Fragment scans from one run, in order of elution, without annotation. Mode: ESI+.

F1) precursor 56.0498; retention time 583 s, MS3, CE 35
1) 52.587 <71%>
2) 56.050 <100%>

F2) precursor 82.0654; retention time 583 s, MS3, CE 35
1) 55.055 <100%>
2) 57.934 <56%>

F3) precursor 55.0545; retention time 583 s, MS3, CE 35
1) 51.710 <100%>
2) 52.483 <83%>

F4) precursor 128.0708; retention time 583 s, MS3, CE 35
1) 54.803 <100%>
2) 58.334 <80%>
3) 73.946 <80%>
4) 77.016 <79%>

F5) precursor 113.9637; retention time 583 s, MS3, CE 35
1) 62.491 <15%>
2) 72.937 <100%>

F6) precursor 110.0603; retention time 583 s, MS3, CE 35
1) 62.462 <32%>
2) 110.061 <100%>

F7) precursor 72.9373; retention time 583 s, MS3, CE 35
1) 55.935 <38%>
2) 63.713 <31%>
3) 72.938 <100%>

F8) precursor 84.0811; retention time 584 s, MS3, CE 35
1) 53.018 <2%>
2) 54.219 <3%>
3) 55.055 <9%>
4) 56.050 <48%>
5) 59.194 <2%>
6) 69.058 <3%>
7) 70.205 <3%>
8) 82.066 <7%>
9) 84.081 <100%>

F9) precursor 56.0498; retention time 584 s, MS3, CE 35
1) 50.291 <100%>
2) 51.441 <73%>
3) 51.883 <77%>
4) 52.854 <91%>
5) 54.081 <78%>

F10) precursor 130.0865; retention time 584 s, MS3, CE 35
1) 51.059 <86%>
2) 54.198 <84%>
3) 62.809 <83%>
4) 66.006 <94%>
5) 83.845 <86%>
6) 96.273 <92%>
7) 103.856 <98%>
8) 104.552 <100%>
9) 106.409 <83%>
10) 119.851 <88%>

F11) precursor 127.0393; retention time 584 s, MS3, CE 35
1) 53.039 <14%>
2) 64.559 <6%>
3) 108.625 <7%>
4) 127.039 <100%>

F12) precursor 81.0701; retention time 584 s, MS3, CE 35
1) 53.040 <50%>
2) 57.446 <47%>
3) 67.030 <50%>
4) 79.055 <100%>

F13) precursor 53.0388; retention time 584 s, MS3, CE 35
1) 50.243 <60%>
2) 51.023 <100%>
3) 53.039 <78%>

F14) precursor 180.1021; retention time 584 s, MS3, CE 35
1) 107.073 <10%>
2) 110.097 <29%>
3) 120.081 <96%>
4) 121.089 <100%>
5) 134.096 <14%>
6) 136.112 <11%>
7) 138.091 <49%>
8) 162.092 <15%>
9) 178.268 <10%>
10) 180.102 <61%>

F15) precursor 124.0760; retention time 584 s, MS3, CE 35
1) 68.050 <38%>
2) 79.054 <68%>
3) 80.050 <43%>
4) 81.058 <100%>
5) 81.069 <26%>
6) 96.081 <55%>
7) 124.076 <49%>

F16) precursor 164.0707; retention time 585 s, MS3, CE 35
1) 70.165 <8%>
2) 77.039 <13%>
3) 91.054 <12%>
4) 108.080 <9%>
5) 136.076 <100%>

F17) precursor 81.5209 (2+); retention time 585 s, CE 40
1) 51.144 <3%>
2) 53.039 <13%>
3) 56.965 <100%>
4) 58.505 <45%>
5) 67.510 <22%>
6) 70.013 <4%>
7) 73.397 <2%>
8) 79.018 <5%>
9) 79.055 <13%>
10) 137.759 <2%>

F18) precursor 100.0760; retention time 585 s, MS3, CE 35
1) 56.050 <41%>
2) 100.076 <100%>

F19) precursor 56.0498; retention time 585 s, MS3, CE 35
1) 53.324 <35%>
2) 56.050 <100%>

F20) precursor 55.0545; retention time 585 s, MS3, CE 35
1) 51.935 <100%>
2) 53.169 <94%>

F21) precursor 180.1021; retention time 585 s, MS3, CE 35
1) 107.073 <10%>
2) 110.097 <30%>
3) 120.081 <88%>
4) 121.088 <100%>
5) 134.097 <14%>
6) 136.111 <8%>
7) 138.092 <47%>
8) 162.091 <16%>
9) 178.270 <27%>
10) 180.102 <59%>

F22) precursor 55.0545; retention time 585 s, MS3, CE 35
1) 50.270 <70%>
2) 50.362 <99%>
3) 50.865 <100%>
4) 50.936 <100%>
5) 50.948 <88%>
6) 51.023 <93%>
7) 52.738 <81%>

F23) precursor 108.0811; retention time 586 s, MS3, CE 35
1) 53.687 <30%>
2) 74.058 <30%>
3) 85.452 <31%>
4) 93.058 <39%>
5) 108.081 <100%>

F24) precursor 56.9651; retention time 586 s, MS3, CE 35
1) 50.039 <16%>
2) 56.965 <100%>

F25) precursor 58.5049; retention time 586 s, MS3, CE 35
1) 57.772 <100%>

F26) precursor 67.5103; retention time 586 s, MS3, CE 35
1) 51.362 <96%>
2) 51.823 <85%>
3) 53.869 <88%>
4) 54.148 <87%>
5) 57.156 <83%>
6) 58.361 <96%>
7) 60.213 <95%>
8) 63.250 <100%>
9) 64.249 <88%>
10) 64.823 <89%>

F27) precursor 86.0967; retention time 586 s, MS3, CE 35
1) 55.389 <88%>
2) 58.191 <85%>
3) 63.541 <91%>
4) 65.734 <98%>
5) 67.945 <90%>
6) 72.316 <87%>
7) 76.835 <99%>
8) 79.643 <95%>
9) 83.901 <95%>
10) 86.097 <100%>

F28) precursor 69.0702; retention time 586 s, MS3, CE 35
1) 54.096 <100%>
2) 55.295 <91%>
3) 57.998 <94%>
4) 58.289 <93%>
5) 59.819 <82%>
6) 60.105 <90%>
7) 60.356 <96%>
8) 63.329 <80%>
9) 63.392 <85%>
10) 65.242 <90%>

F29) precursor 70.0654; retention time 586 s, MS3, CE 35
1) 54.782 <7%>
2) 70.065 <100%>

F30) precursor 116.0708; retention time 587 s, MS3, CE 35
1) 51.271 <96%>
2) 51.277 <89%>
3) 53.690 <91%>
4) 59.786 <96%>
5) 67.336 <90%>
6) 70.978 <87%>
7) 72.194 <100%>
8) 78.990 <92%>
9) 98.872 <87%>
10) 105.775 <94%>

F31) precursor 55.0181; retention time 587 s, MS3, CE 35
1) 51.751 <100%>
2) 52.488 <92%>

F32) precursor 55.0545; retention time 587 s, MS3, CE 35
1) 50.972 <86%>
2) 51.937 <94%>
3) 52.242 <100%>
4) 52.856 <95%>
5) 53.467 <87%>

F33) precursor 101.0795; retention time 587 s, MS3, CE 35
1) 69.543 <92%>
2) 86.380 <100%>
3) 91.333 <95%>

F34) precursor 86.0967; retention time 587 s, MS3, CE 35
1) 53.675 <17%>
2) 55.485 <16%>
3) 55.770 <15%>
4) 59.445 <17%>
5) 70.827 <16%>
6) 71.623 <16%>
7) 72.379 <16%>
8) 75.523 <15%>
9) 81.965 <18%>
10) 86.097 <100%>

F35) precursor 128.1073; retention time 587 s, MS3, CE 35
1) 51.645 <89%>
2) 52.563 <95%>
3) 55.900 <92%>
4) 60.495 <91%>
5) 62.896 <92%>
6) 69.262 <93%>
7) 75.866 <94%>
8) 86.116 <100%>
9) 115.414 <96%>
10) 117.800 <93%>

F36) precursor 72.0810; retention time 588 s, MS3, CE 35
1) 50.749 <75%>
2) 51.418 <100%>
3) 51.730 <79%>
4) 52.024 <86%>
5) 53.518 <77%>
6) 59.237 <75%>
7) 60.686 <87%>
8) 62.112 <76%>
9) 63.040 <80%>
10) 63.195 <75%>

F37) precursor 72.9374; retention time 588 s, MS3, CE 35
1) 56.778 <98%>
2) 72.938 <100%>

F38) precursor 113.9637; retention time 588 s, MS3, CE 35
1) 54.693 <66%>
2) 57.275 <61%>
3) 72.937 <100%>

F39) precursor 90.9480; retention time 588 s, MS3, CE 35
1) 51.197 <69%>
2) 52.443 <71%>
3) 57.789 <61%>
4) 62.918 <63%>
5) 65.697 <71%>
6) 66.329 <66%>
7) 67.064 <64%>
8) 67.365 <70%>
9) 72.937 <100%>
10) 74.930 <77%>

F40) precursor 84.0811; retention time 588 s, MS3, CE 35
1) 80.711 <100%>

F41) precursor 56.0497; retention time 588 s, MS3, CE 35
1) 50.183 <74%>
2) 50.190 <100%>
3) 50.725 <80%>
4) 50.979 <76%>
5) 53.761 <81%>

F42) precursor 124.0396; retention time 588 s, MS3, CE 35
1) 78.034 <23%>
2) 80.050 <49%>
3) 96.045 <11%>
4) 124.039 <100%>

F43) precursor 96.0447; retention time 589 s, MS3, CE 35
1) 68.050 <10%>
2) 77.354 <5%>
3) 78.034 <15%>
4) 96.044 <100%>

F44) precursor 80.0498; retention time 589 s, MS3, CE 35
1) 53.039 <16%>
2) 53.909 <3%>
3) 80.050 <100%>

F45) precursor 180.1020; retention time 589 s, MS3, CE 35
1) 110.096 <28%>
2) 120.080 <88%>
3) 121.089 <100%>
4) 134.097 <16%>
5) 138.091 <55%>
6) 148.175 <13%>
7) 162.093 <18%>
8) 178.263 <26%>
9) 178.302 <26%>
10) 180.103 <61%>

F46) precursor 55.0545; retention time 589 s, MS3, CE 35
1) 50.969 <100%>
2) 53.535 <63%>

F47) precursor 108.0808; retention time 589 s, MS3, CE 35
1) 55.116 <59%>
2) 63.399 <56%>
3) 76.339 <60%>
4) 106.068 <62%>
5) 108.080 <100%>

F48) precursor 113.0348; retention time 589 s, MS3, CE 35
1) 69.991 <92%>
2) 75.326 <100%>

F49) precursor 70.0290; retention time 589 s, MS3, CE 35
1) 58.624 <100%>
2) 70.028 <98%>

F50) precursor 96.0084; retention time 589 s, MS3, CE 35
1) 52.615 <85%>
2) 78.705 <100%>
3) 80.444 <95%>

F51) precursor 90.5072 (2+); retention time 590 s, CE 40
1) 56.623 <13%>
2) 56.965 <100%>
3) 57.906 <13%>
4) 57.935 <59%>
5) 67.510 <35%>
6) 72.081 <84%>
7) 76.516 <31%>
8) 115.965 <50%>
9) 116.972 <20%>
10) 178.277 <60%>

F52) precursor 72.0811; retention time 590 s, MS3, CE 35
1) 55.054 <24%>
2) 56.050 <20%>
3) 57.058 <34%>
4) 69.477 <9%>
5) 70.066 <22%>
6) 72.081 <100%>

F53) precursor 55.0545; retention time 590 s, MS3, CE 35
1) 51.904 <100%>

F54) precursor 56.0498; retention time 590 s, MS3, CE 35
1) 54.224 <87%>
2) 56.050 <100%>

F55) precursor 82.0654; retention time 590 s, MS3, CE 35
1) 52.792 <72%>
2) 55.054 <100%>
3) 64.482 <57%>
4) 71.771 <64%>
5) 74.679 <69%>

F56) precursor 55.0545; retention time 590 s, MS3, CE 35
1) 50.480 <82%>
2) 51.325 <95%>
3) 52.320 <94%>
4) 52.570 <85%>
5) 53.357 <100%>

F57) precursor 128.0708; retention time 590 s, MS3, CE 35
1) 66.947 <100%>

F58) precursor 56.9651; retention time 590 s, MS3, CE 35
1) 51.717 <75%>
2) 55.283 <70%>
3) 55.442 <68%>
4) 56.966 <100%>

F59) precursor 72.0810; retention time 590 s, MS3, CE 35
1) 50.195 <81%>
2) 52.270 <73%>
3) 53.055 <81%>
4) 54.208 <76%>
5) 61.343 <90%>
6) 61.466 <100%>
7) 64.304 <75%>
8) 64.312 <82%>
9) 68.784 <82%>
10) 68.811 <87%>

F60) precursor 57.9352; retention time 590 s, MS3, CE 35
1) 50.671 <100%>
2) 51.021 <79%>
3) 51.226 <79%>
4) 51.609 <80%>
5) 51.847 <95%>
6) 53.254 <79%>
7) 54.138 <85%>
8) 54.410 <79%>
9) 55.544 <72%>

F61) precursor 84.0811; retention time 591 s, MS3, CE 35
1) 55.055 <7%>
2) 56.050 <43%>
3) 67.055 <4%>
4) 69.058 <3%>
5) 82.066 <9%>
6) 84.081 <100%>

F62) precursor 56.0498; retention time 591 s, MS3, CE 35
1) 51.750 <87%>
2) 52.516 <90%>
3) 53.038 <100%>

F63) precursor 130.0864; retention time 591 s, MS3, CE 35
1) 52.901 <87%>
2) 64.291 <100%>
3) 93.060 <94%>
4) 110.653 <90%>

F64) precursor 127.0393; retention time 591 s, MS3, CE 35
1) 50.947 <6%>
2) 53.039 <14%>
3) 69.004 <7%>
4) 109.030 <12%>
5) 127.039 <100%>

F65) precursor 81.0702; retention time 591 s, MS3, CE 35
1) 53.039 <100%>
2) 81.070 <76%>

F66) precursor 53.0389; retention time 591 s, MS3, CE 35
1) 51.024 <100%>

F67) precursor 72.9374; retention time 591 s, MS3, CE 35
1) 51.114 <56%>
2) 51.588 <55%>
3) 53.595 <61%>
4) 55.455 <64%>
5) 57.631 <61%>
6) 59.709 <61%>
7) 64.174 <60%>
8) 67.543 <55%>
9) 67.685 <70%>
10) 72.938 <100%>

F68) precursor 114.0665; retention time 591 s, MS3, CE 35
1) 50.294 <94%>
2) 53.020 <90%>
3) 54.459 <94%>
4) 55.826 <91%>
5) 64.178 <95%>
6) 65.028 <91%>
7) 66.905 <100%>
8) 74.116 <92%>
9) 89.614 <98%>
10) 97.857 <95%>

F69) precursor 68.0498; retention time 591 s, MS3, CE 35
1) 51.088 <74%>
2) 51.306 <84%>
3) 51.704 <90%>
4) 52.843 <71%>
5) 53.134 <78%>
6) 58.477 <86%>
7) 58.887 <100%>
8) 61.544 <86%>
9) 62.834 <86%>
10) 65.853 <85%>

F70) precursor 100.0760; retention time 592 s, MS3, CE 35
1) 56.050 <44%>
2) 75.165 <13%>
3) 78.647 <12%>
4) 82.066 <19%>
5) 100.076 <100%>

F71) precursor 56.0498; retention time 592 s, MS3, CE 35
1) 52.418 <40%>
2) 54.481 <46%>
3) 56.050 <100%>

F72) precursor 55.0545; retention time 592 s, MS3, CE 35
1) 51.493 <100%>
2) 52.775 <96%>

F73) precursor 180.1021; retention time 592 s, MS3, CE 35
1) 110.096 <28%>
2) 120.081 <91%>
3) 121.089 <100%>
4) 134.097 <14%>
5) 136.112 <12%>
6) 138.091 <53%>
7) 148.183 <10%>
8) 162.092 <20%>
9) 178.285 <29%>
10) 180.103 <65%>

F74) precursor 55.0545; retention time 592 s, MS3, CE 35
1) 54.962 <100%>
2) 55.242 <88%>

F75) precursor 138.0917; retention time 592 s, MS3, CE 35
1) 75.137 <71%>
2) 100.190 <79%>
3) 138.092 <100%>

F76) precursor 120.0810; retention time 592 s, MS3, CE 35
1) 77.039 <58%>
2) 78.241 <16%>
3) 87.120 <15%>
4) 105.057 <20%>
5) 120.081 <100%>

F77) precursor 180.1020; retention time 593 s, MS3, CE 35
1) 53.819 <61%>
2) 63.320 <60%>
3) 148.172 <66%>
4) 178.266 <100%>
5) 178.296 <57%>

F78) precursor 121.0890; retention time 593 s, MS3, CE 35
1) 54.994 <65%>
2) 59.328 <66%>
3) 67.021 <61%>
4) 67.620 <68%>
5) 77.039 <90%>
6) 86.587 <69%>
7) 91.055 <77%>
8) 106.065 <100%>

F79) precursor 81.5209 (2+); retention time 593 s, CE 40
1) 53.039 <14%>
2) 56.965 <100%>
3) 58.505 <44%>
4) 58.825 <3%>
5) 67.414 <3%>
6) 67.510 <23%>
7) 70.013 <5%>
8) 79.055 <13%>
9) 91.786 <3%>
10) 97.975 <3%>

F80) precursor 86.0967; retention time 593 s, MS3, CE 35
1) 50.143 <69%>
2) 51.658 <66%>
3) 51.945 <64%>
4) 56.135 <67%>
5) 57.354 <70%>
6) 58.074 <65%>
7) 58.172 <70%>
8) 62.271 <61%>
9) 80.180 <74%>
10) 86.097 <100%>

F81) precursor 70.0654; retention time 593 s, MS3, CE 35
1) 53.330 <6%>
2) 53.502 <7%>
3) 55.738 <5%>
4) 57.947 <6%>
5) 61.826 <6%>
6) 62.698 <6%>
7) 66.379 <6%>
8) 66.442 <6%>
9) 68.050 <7%>
10) 70.065 <100%>

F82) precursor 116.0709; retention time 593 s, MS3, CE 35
1) 52.570 <97%>
2) 52.877 <84%>
3) 55.264 <100%>
4) 62.366 <89%>
5) 70.982 <84%>
6) 75.377 <93%>
7) 84.612 <86%>
8) 99.366 <94%>
9) 103.449 <85%>
10) 110.502 <82%>

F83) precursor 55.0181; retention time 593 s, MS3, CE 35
1) 52.188 <72%>
2) 53.148 <100%>
3) 53.490 <84%>

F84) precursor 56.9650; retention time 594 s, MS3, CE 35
1) 56.965 <100%>

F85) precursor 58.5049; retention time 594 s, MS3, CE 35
1) 50.017 <91%>
2) 53.812 <93%>
3) 55.100 <99%>
4) 55.881 <83%>
5) 56.965 <100%>

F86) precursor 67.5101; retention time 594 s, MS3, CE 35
1) 50.190 <81%>
2) 51.833 <75%>
3) 53.124 <96%>
4) 53.680 <90%>
5) 55.702 <75%>
6) 56.200 <77%>
7) 58.755 <78%>
8) 59.753 <85%>
9) 63.918 <100%>
10) 64.675 <66%>

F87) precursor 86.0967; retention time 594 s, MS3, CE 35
1) 51.923 <20%>
2) 52.103 <19%>
3) 54.417 <20%>
4) 54.693 <19%>
5) 56.964 <18%>
6) 64.229 <19%>
7) 65.675 <19%>
8) 72.086 <19%>
9) 74.116 <21%>
10) 86.097 <100%>

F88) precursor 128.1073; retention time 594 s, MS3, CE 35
1) 91.665 <100%>
2) 126.463 <93%>

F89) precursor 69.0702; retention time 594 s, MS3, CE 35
1) 51.044 <86%>
2) 51.789 <85%>
3) 53.040 <84%>
4) 60.526 <78%>
5) 60.918 <97%>
6) 63.039 <96%>
7) 63.247 <100%>
8) 65.363 <88%>
9) 65.469 <97%>

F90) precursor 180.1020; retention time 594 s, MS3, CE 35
1) 107.073 <10%>
2) 110.096 <22%>
3) 120.081 <100%>
4) 121.089 <96%>
5) 134.097 <10%>
6) 136.113 <10%>
7) 138.092 <49%>
8) 162.092 <16%>
9) 178.285 <14%>
10) 180.102 <64%>

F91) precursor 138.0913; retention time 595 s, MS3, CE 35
1) 52.746 <26%>
2) 93.070 <41%>
3) 95.073 <100%>
4) 110.017 <36%>
5) 110.097 <95%>
6) 132.086 <28%>

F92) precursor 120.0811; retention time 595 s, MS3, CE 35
1) 54.064 <11%>
2) 71.303 <7%>
3) 73.567 <9%>
4) 77.039 <29%>
5) 80.049 <9%>
6) 91.055 <13%>
7) 95.050 <29%>
8) 105.058 <18%>
9) 120.081 <100%>

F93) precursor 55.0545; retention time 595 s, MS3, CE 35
1) 50.122 <88%>
2) 50.287 <100%>
3) 52.289 <91%>

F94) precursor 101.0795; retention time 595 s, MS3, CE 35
1) 56.411 <100%>

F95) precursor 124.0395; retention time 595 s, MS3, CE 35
1) 59.978 <6%>
2) 78.034 <24%>
3) 80.049 <43%>
4) 95.458 <6%>
5) 96.045 <12%>
6) 124.039 <100%>

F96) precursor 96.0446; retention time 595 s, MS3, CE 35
1) 50.382 <4%>
2) 68.050 <12%>
3) 78.034 <18%>
4) 91.908 <5%>
5) 96.045 <100%>

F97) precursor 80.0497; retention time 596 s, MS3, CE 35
1) 53.039 <17%>
2) 64.733 <2%>
3) 65.251 <3%>
4) 67.439 <2%>
5) 80.050 <100%>

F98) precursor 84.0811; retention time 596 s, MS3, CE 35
1) 50.603 <76%>
2) 51.961 <76%>
3) 55.986 <73%>
4) 56.060 <76%>
5) 56.268 <71%>
6) 58.674 <69%>
7) 59.729 <70%>
8) 70.313 <79%>
9) 73.699 <78%>
10) 79.238 <100%>

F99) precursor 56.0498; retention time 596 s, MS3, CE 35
1) 52.515 <98%>
2) 53.670 <100%>

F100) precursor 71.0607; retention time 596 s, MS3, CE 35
1) 51.696 <28%>
2) 55.029 <37%>
3) 56.037 <40%>
4) 71.061 <100%>

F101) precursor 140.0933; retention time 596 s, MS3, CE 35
1) 51.413 <63%>
2) 71.061 <100%>
3) 82.259 <56%>
4) 140.092 <97%>

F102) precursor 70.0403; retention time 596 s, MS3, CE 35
1) 51.339 <81%>
2) 52.731 <80%>
3) 52.951 <100%>
4) 53.436 <81%>
5) 58.973 <79%>
6) 59.603 <80%>
7) 61.832 <97%>
8) 65.384 <80%>
9) 65.519 <84%>
10) 67.551 <82%>

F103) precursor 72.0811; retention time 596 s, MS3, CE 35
1) 55.055 <35%>
2) 56.050 <17%>
3) 57.058 <41%>
4) 62.570 <10%>
5) 67.537 <10%>
6) 70.065 <13%>
7) 72.081 <100%>

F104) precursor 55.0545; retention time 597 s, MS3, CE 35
1) 51.847 <82%>
2) 52.512 <100%>

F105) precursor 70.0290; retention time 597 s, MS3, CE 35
1) 50.329 <88%>
2) 51.264 <83%>
3) 54.229 <96%>
4) 56.805 <100%>
5) 57.298 <91%>
6) 60.099 <81%>
7) 61.204 <92%>
8) 62.347 <69%>
9) 64.293 <77%>

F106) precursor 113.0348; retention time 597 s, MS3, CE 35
1) 52.266 <91%>
2) 53.616 <90%>
3) 62.257 <86%>
4) 62.840 <100%>
5) 63.176 <94%>
6) 67.839 <87%>
7) 70.030 <100%>
8) 70.650 <85%>
9) 77.358 <87%>
10) 92.440 <88%>

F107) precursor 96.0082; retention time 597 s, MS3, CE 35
1) 54.077 <86%>
2) 64.886 <99%>
3) 68.504 <85%>
4) 69.311 <87%>
5) 72.206 <88%>
6) 72.830 <100%>
7) 76.967 <94%>
8) 77.712 <90%>
9) 79.377 <85%>
10) 82.937 <87%>

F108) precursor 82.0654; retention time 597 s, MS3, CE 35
1) 55.055 <98%>
2) 67.157 <68%>
3) 82.066 <100%>

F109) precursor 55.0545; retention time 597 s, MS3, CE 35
1) 50.557 <85%>
2) 50.777 <100%>
3) 52.977 <70%>

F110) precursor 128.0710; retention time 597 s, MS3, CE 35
1) 55.726 <92%>
2) 59.987 <83%>
3) 65.084 <89%>
4) 82.027 <80%>
5) 86.013 <93%>
6) 100.400 <78%>
7) 101.499 <100%>
8) 103.047 <87%>
9) 115.481 <88%>
10) 118.973 <88%>

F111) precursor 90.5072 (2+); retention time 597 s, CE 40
1) 56.965 <100%>
2) 57.935 <44%>
3) 60.045 <16%>
4) 67.510 <31%>
5) 72.081 <50%>
6) 74.938 <15%>
7) 76.515 <19%>
8) 88.005 <19%>
9) 115.964 <38%>
10) 178.285 <21%>

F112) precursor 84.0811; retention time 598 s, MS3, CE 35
1) 55.055 <9%>
2) 56.050 <51%>
3) 62.190 <3%>
4) 67.055 <3%>
5) 69.687 <2%>
6) 82.065 <7%>
7) 84.081 <100%>

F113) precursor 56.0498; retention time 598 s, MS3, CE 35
1) 56.179 <100%>

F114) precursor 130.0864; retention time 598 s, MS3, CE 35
1) 89.546 <90%>
2) 120.546 <100%>

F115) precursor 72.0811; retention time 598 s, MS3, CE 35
1) 59.728 <90%>
2) 65.096 <100%>

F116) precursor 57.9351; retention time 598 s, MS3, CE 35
1) 51.898 <100%>
2) 52.210 <95%>
3) 53.943 <74%>
4) 54.124 <94%>
5) 55.127 <79%>
6) 56.078 <80%>

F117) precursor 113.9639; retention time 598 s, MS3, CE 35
1) 55.585 <12%>
2) 61.085 <14%>
3) 72.937 <100%>

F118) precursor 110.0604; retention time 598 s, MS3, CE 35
1) 54.679 <48%>
2) 81.838 <39%>
3) 110.060 <100%>

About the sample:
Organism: Homo sapiens
Instrument: Thermo Fusion Tribrid Orbitrap
Study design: Untargeted metabolomics of human feces was used to find candidate activators of the aryl hydrocarbon receptor produced by gut microbiota. Feces came from people at risk for cardiovascular disease in a crossover feeding trial with defined diets.
Sample: material: feces; extract: 80% methanol with 0.1% formic acid; chromatography: Reversed phase; BEH C18 column (2.1 × 100 mm, 1.7 µm particle size; ); treatment: defined diet
Dataset: Global profiling for human feces
